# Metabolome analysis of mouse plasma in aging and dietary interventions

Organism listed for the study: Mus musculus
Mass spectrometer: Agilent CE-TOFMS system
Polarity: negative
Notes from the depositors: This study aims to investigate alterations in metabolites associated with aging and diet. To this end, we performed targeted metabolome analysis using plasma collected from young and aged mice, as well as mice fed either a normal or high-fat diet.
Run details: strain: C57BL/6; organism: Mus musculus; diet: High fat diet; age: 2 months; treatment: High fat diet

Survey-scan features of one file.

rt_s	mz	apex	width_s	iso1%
284	120.908	2.5e3	12	-
284	152.060	2.2e3	21	-
284	61.510	1.7e3	3	-
284	96.974	1.5e3	55	-
285	92.337	3.1e3	5	-
285	120.934	2.4e3	5	-
286	120.173	7.3e3	13	-
286	120.333	4.8e3	5	-
286	61.341	2.0e3	5	-
286	150.049	1.9e3	136	-
286	118.959	1.8e3	12	-
286	194.989	2.7e3	11	-
286	118.464	1.8e3	6	-
287	60.664	3.3e3	6	-
287	61.532	1.8e3	3	-
288	60.185	6.5e3	21	-
288	77.996	3.9e3	4	-
288	121.356	2.0e3	5	-
288	121.612	1.7e3	4	-
288	118.300	2.0e3	5	-
290	152.064	2.3e3	7	-
290	682.026	1.4e3	5	-
291	60.167	6.6e3	11	-
292	60.148	7.2e3	7	-
292	120.569	3.5e3	5	-
292	120.837	2.7e3	7	-
292	137.048	2.2e3	69	-
292	118.972	1.8e3	6	-
292	121.176	2.5e3	13	-
293	92.616	1.5e3	5	-
294	61.747	1.4e3	5	-
294	92.191	4.9e3	63	-
294	144.991	3.1e3	25	-
294	60.791	2.9e3	5	-
296	121.388	1.9e3	9	-
296	106.022	1.8e3	19	-
296	682.017	1.5e3	19	-
296	121.767	1.4e3	5	-
296	152.060	1.9e3	12	-
296	155.000	1.7e3	7	-
297	118.072	1.7e3	3	-
298	59.937	7.4e3	4	-
298	118.490	1.9e3	5	-
298	61.446	1.8e3	6	-
298	92.147	1.1e4	7	-
298	59.851	8.5e3	9	-
298	92.493	2.1e3	5	-
298	118.528	1.8e3	4	-
299	91.036	2.1e3	7	-
300	118.794	1.7e3	11	-
300	86.003	1.5e3	29	-
300	120.174	7.5e3	8	-
301	58.883	4.0e3	5	-
302	123.990	2.1e3	17	-
302	96.970	1.5e3	7	-
302	60.501	3.9e3	3	-
303	58.785	4.2e3	7	-
304	119.988	6.4e3	7	-
304	118.800	1.7e3	8	-
304	96.974	1.5e3	21	-
305	58.816	4.0e3	7	-
305	294.975	2.3e3	11	-
305	118.186	1.9e3	5	-
305	118.832	1.7e3	12	-
306	58.866	4.1e3	14	-
306	118.098	2.0e3	6	-
306	77.994	4.2e3	24	-
306	92.442	2.4e3	4	-
307	58.839	3.9e3	6	-
308	123.994	1.9e3	5	-
308	61.669	1.5e3	6	-
309	155.004	1.8e3	16	-
309	58.465	1.6e3	7	-
310	144.996	2.6e3	11	-
310	118.332	2.1e3	3	-
310	123.990	1.8e3	5	-
310	61.582	1.7e3	3	-
311	92.133	1.1e4	12	-
311	60.185	6.5e3	21	-
311	58.714	4.2e3	9	-
311	60.601	3.6e3	4	-
312	59.837	9.0e3	6	-
312	59.914	7.6e3	7	-
312	120.173	7.3e3	5	-
312	61.327	2.1e3	5	-
312	121.279	2.1e3	8	-
312	118.629	1.8e3	7	-
312	682.028	1.6e3	11	-
312	60.619	3.8e3	7	-
312	152.064	2.1e3	3	-
312	121.445	1.8e3	7	-
313	60.573	3.6e3	4	-
313	120.671	3.1e3	7	-
314	60.714	3.1e3	5	-
314	122.041	2.9e3	5	-
314	61.532	1.8e3	6	-
314	94.996	1.5e3	5	-
315	62.032	2.2e3	5	-
315	92.582	1.9e3	8	-
316	144.991	2.7e3	7	-
317	60.113	8.6e3	4	-
317	120.173	7.4e3	7	-
317	119.899	7.2e3	5	-
317	60.252	5.8e3	5	-
317	121.356	1.9e3	5	-
318	60.203	6.0e3	5	-
318	61.250	2.2e3	7	-
319	137.044	1.9e3	12	-
320	59.779	1.1e4	6	-
320	58.785	4.1e3	9	-
320	92.538	1.8e3	7	-
320	118.807	1.6e3	5	-
320	61.655	1.5e3	4	-
320	120.358	4.7e3	5	-
320	61.697	1.5e3	5	-
321	194.984	3.1e3	59	-
322	61.090	3.1e3	7	-
322	60.130	8.5e3	7	-
323	92.191	4.7e3	21	-
323	123.994	1.8e3	6	-
323	121.535	1.7e3	5	-
324	58.942	4.6e3	7	-
324	60.460	4.2e3	7	-
324	59.766	1.0e4	6	-
324	58.972	4.6e3	11	-
324	58.892	3.9e3	5	-
324	58.634	3.7e3	7	-
325	60.954	2.5e3	6	-
326	59.946	7.8e3	6	-
327	120.243	6.1e3	11	-
328	144.996	2.7e3	27	-
328	118.471	1.8e3	5	-
328	92.505	2.0e3	7	-
329	60.167	6.8e3	27	-
329	120.384	4.4e3	13	-
329	120.844	2.6e3	10	-
329	60.891	2.6e3	4	-
329	294.982	2.5e3	55	-
330	121.170	2.5e3	6	-
330	118.755	1.8e3	4	-
330	86.003	1.5e3	43	-
330	120.345	4.8e3	5	-
330	58.493	2.3e3	5	-
330	121.792	1.5e3	6	-
331	58.883	3.9e3	4	-
331	152.064	2.2e3	17	-
332	120.921	2.4e3	5	-
332	60.945	2.3e3	3	-
332	118.800	1.6e3	4	-
332	118.287	2.0e3	4	-
332	118.338	1.8e3	8	-
333	60.537	3.7e3	7	-
333	194.989	2.7e3	5	-
334	59.608	1.5e4	4	-
334	119.772	8.9e3	9	-
334	60.555	3.7e3	8	-
334	61.391	1.9e3	9	-
334	94.992	1.5e3	5	-
335	61.090	3.1e3	10	-
335	60.936	2.4e3	3	-
335	64.992	1.4e3	7	-
336	120.174	7.1e3	6	-
336	60.705	3.1e3	5	-
336	58.674	3.9e3	5	-
336	58.590	3.2e3	6	-
337	61.820	1.4e3	7	-
338	92.314	3.2e3	7	-
338	106.018	2.0e3	5	-
338	120.243	5.7e3	5	-
339	92.191	5.0e3	28	-
339	120.460	3.9e3	6	-
339	92.292	3.6e3	7	-
339	60.959	2.3e3	7	-
339	121.394	1.9e3	13	-
339	92.599	1.6e3	6	-
339	151.993	1.4e3	27	-
340	92.213	4.6e3	3	-
340	152.060	2.3e3	9	-
342	60.185	6.5e3	12	-
342	118.984	1.8e3	6	-
342	65.999	1.4e3	5	-
342	92.133	1.0e4	4	-
342	77.994	4.5e3	410	-
343	119.899	7.6e3	5	-
344	118.844	1.5e3	6	-
345	58.821	4.2e3	4	-
345	152.064	2.2e3	6	-
346	120.946	2.3e3	3	-
346	92.493	2.0e3	8	-
346	150.044	1.5e3	5	-
347	120.652	3.3e3	5	-
348	121.253	2.1e3	6	-
348	60.167	6.8e3	7	-
348	118.775	1.5e3	6	-
348	61.738	1.4e3	5	-
350	60.257	5.5e3	9	-
350	60.374	4.7e3	6	-
350	58.603	3.6e3	3	-
350	61.140	2.5e3	7	-
351	59.743	1.1e4	7	-
351	120.780	2.8e3	5	-
352	59.761	1.1e4	8	-
352	119.899	7.3e3	7	-
352	58.968	4.2e3	7	-
352	62.033	2.2e3	6	-
352	61.729	1.5e3	7	-
352	96.970	1.4e3	11	-
353	58.972	4.3e3	15	-
354	60.863	2.6e3	8	-
354	120.243	5.5e3	7	-
354	152.060	2.0e3	11	-
355	58.875	4.1e3	4	-
356	118.477	1.9e3	8	-
356	92.661	1.5e3	4	-
356	94.992	1.4e3	20	-
357	92.147	1.0e4	3	-
358	60.149	6.9e3	5	-
358	58.942	4.5e3	7	-
358	155.000	1.5e3	16	-
358	122.037	2.6e3	5	-
358	61.136	2.5e3	5	-
359	121.137	2.8e3	5	-
359	137.044	2.0e3	5	-
359	118.275	2.0e3	3	-
359	118.591	1.8e3	8	-
359	61.711	1.5e3	8	-
360	121.189	2.4e3	3	-
360	92.133	1.0e4	4	-
360	58.687	3.8e3	5	-
360	144.991	2.7e3	17	-
361	59.676	1.3e4	8	-
361	60.510	3.7e3	3	-
361	61.327	2.1e3	6	-
362	60.316	4.9e3	5	-
362	123.990	2.2e3	51	-
362	120.985	2.3e3	4	-
362	155.004	1.6e3	8	-
363	59.983	1.5e4	13	-
363	194.985	3.2e3	5	-
363	61.775	1.5e3	6	-
364	118.255	2.1e3	5	-
364	118.934	1.7e3	6	-
365	119.586	1.5e4	7	-
365	58.572	3.1e3	4	-
366	59.784	1.0e4	8	-
366	59.878	8.6e3	9	-
366	60.288	5.5e3	4	-
366	120.307	4.8e3	5	-
366	92.369	2.8e3	8	-
368	92.191	4.8e3	15	-
368	92.292	3.5e3	3	-
368	92.314	3.3e3	5	-
368	118.502	1.8e3	3	-
368	96.974	1.5e3	27	-
368	92.147	1.1e4	3	-
368	61.090	3.2e3	11	-
368	150.044	1.7e3	9	-
369	61.181	2.2e3	7	-
369	118.357	1.9e3	7	-
370	122.040	2.6e3	4	-
370	118.073	1.9e3	5	-
370	137.048	1.9e3	11	-
370	61.674	1.5e3	5	-
371	92.133	1.1e4	5	-
371	92.163	5.5e3	5	-
371	61.583	1.6e3	9	-
372	58.892	3.9e3	7	-
372	152.064	2.2e3	16	-
372	118.959	1.7e3	6	-
372	121.522	1.7e3	5	-
372	394.978	1.5e3	237	-
372	59.860	8.8e3	6	-
373	155.005	1.7e3	23	-
374	60.185	6.4e3	44	-
375	60.483	4.2e3	8	-
376	58.942	4.5e3	5	-
376	144.996	2.7e3	7	-
376	120.985	2.3e3	11	-
377	96.970	1.5e3	6	-
378	118.136	1.9e3	6	-
378	58.608	3.6e3	5	-
380	94.992	1.5e3	13	-
381	59.626	1.4e4	6	-
383	60.664	3.1e3	5	-
384	120.664	3.1e3	9	-
384	92.147	1.0e4	10	-
384	58.493	2.3e3	5	-
384	124.040	2.2e3	7	-
385	92.191	5.1e3	50	-
385	92.247	3.8e3	8	-
385	106.022	2.0e3	37	-
386	61.596	1.7e3	5	-
386	120.191	7.3e3	7	-
386	58.874	4.0e3	8	-
386	121.240	2.2e3	10	-
386	118.351	1.9e3	7	-
387	92.133	1.1e4	17	-
387	92.163	5.5e3	12	-
387	60.438	4.2e3	6	-
387	60.623	3.5e3	5	-
387	123.994	1.8e3	11	-
387	682.022	1.7e3	9	-
388	120.174	6.9e3	4	-
388	58.572	3.4e3	6	-
388	60.818	2.9e3	7	-
388	60.900	2.5e3	9	-
388	118.458	1.8e3	5	-
388	121.484	1.6e3	4	-
388	118.927	1.6e3	6	-
388	121.343	2.0e3	7	-
389	92.325	3.1e3	4	-
389	62.024	2.3e3	7	-
389	152.060	1.9e3	12	-
389	92.587	1.7e3	5	-
390	60.130	8.3e3	4	-
390	60.582	3.7e3	9	-
390	59.779	1.0e4	4	-
390	60.918	2.5e3	15	-
390	294.982	2.4e3	35	-
390	137.048	1.9e3	22	-
391	155.000	1.7e3	7	-
392	60.610	3.5e3	7	-
392	59.983	1.5e4	16	-
392	59.923	7.6e3	4	-
392	60.203	6.3e3	5	-
392	60.524	3.8e3	7	-
392	61.610	1.6e3	7	-
393	59.955	7.2e3	5	-
393	61.432	1.9e3	5	-
394	122.037	3.0e3	6	-
394	60.089	9.8e3	9	-
395	682.021	1.9e3	35	-
395	118.933	1.7e3	9	-
396	60.167	6.7e3	15	-
396	60.474	4.2e3	6	-
396	152.064	2.2e3	7	-
396	92.583	1.7e3	6	-
397	60.293	5.5e3	3	-
398	60.388	4.5e3	5	-
398	123.990	1.9e3	9	-
398	92.538	1.8e3	5	-
398	118.350	2.2e3	5	-
398	294.982	2.1e3	14	-
400	155.004	2.0e3	10	-
400	96.974	1.5e3	45	-
401	344.977	1.8e3	128	-
402	106.018	1.7e3	5	-
402	92.133	1.1e4	9	-
403	120.243	5.6e3	11	-
403	58.942	4.6e3	5	-
403	118.604	1.8e3	14	-
404	92.315	3.3e3	5	-
404	60.121	8.2e3	4	-
404	92.292	3.5e3	9	-
404	91.035	2.0e3	20	-
405	61.191	2.3e3	7	-
406	121.176	2.4e3	9	-
406	152.060	2.1e3	40	-
406	94.991	1.5e3	21	-
406	61.711	1.5e3	5	-
406	144.996	2.8e3	21	-
407	62.040	2.2e3	5	-
407	106.022	2.0e3	23	-
407	137.044	2.0e3	5	-
407	118.928	1.8e3	9	-
407	65.999	1.5e3	31	-
408	119.689	1.1e4	5	-
408	58.821	4.2e3	5	-
408	60.864	2.7e3	9	-
408	120.933	2.4e3	8	-
408	118.465	1.8e3	7	-
408	92.661	1.4e3	11	-
408	86.000	1.4e3	9	-
409	144.991	2.6e3	9	-
410	137.048	1.7e3	7	-
411	59.983	1.5e4	13	-
411	58.938	4.6e3	6	-
411	150.045	1.6e3	15	-
412	60.121	8.2e3	5	-
412	60.266	5.7e3	7	-
412	58.968	4.3e3	6	-
412	121.612	1.6e3	7	-
412	120.339	4.9e3	5	-
413	120.729	2.9e3	5	-
414	60.185	6.4e3	7	-
414	60.420	4.3e3	5	-
416	118.205	1.9e3	5	-
416	91.036	1.9e3	10	-
416	77.024	1.8e3	3	-
416	118.972	1.7e3	7	-
416	118.262	2.0e3	9	-
416	121.452	1.9e3	7	-
416	121.548	1.6e3	14	-
417	119.861	7.7e3	5	-
417	60.149	7.2e3	6	-
417	121.690	1.5e3	4	-
418	92.219	4.2e3	10	-
418	60.927	2.4e3	6	-
419	150.049	1.9e3	10	-
420	120.486	4.0e3	3	-
